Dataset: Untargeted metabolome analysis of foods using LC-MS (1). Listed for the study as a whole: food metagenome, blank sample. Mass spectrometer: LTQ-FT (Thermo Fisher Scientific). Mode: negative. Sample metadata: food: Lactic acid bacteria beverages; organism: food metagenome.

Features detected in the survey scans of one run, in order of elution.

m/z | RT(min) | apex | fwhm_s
550.851 | 9.90 | 1.1e5 | 44
922.751 | 9.90 | 8.8e4 | 41
1084.663 | 9.90 | 7.8e4 | 25
1052.710 | 9.90 | 6.1e4 | 36
686.799 | 9.90 | 6.1e4 | 32
995.718 | 9.90 | 5.0e4 | 25
946.716 | 9.90 | 4.5e4 | 25
1060.698 | 9.90 | 4.3e4 | 30
800.781 | 9.90 | 4.1e4 | 36
828.739 | 9.90 | 4.0e4 | 34
809.270 | 9.90 | 3.7e4 | 34
744.291 | 9.90 | 3.0e4 | 35
629.809 | 9.90 | 3.0e4 | 25
434.872 | 9.93 | 9.1e5 | 47
678.810 | 9.93 | 6.0e5 | 42
824.745 | 9.93 | 4.5e5 | 34
938.727 | 9.93 | 2.4e5 | 34
568.823 | 9.93 | 8.5e4 | 42
272.959 | 9.93 | 8.2e4 | 41
650.815 | 9.93 | 7.7e4 | 41
751.779 | 9.93 | 7.0e4 | 26
1003.707 | 9.93 | 6.0e4 | 22
881.737 | 9.93 | 5.3e4 | 25
930.739 | 9.93 | 4.5e4 | 30
812.761 | 9.93 | 4.4e4 | 34
682.803 | 9.93 | 4.1e4 | 41
843.104 | 9.93 | 3.6e4 | 36
1133.666 | 9.93 | 3.3e4 | 23
1076.675 | 9.93 | 3.2e4 | 26
664.830 | 9.93 | 3.1e4 | 43
562.955 | 9.93 | 3.1e4 | 40
954.705 | 9.96 | 1.8e5 | 32
549.854 | 9.96 | 9.9e4 | 47
816.757 | 9.96 | 7.2e4 | 25
793.793 | 9.96 | 6.9e4 | 39
873.748 | 9.96 | 5.4e4 | 28
552.846 | 9.96 | 4.9e4 | 44
289.937 | 9.96 | 3.9e4 | 43
562.076 | 9.96 | 3.0e4 | 40
599.162 | 10.15 | 6.4e4 | 12
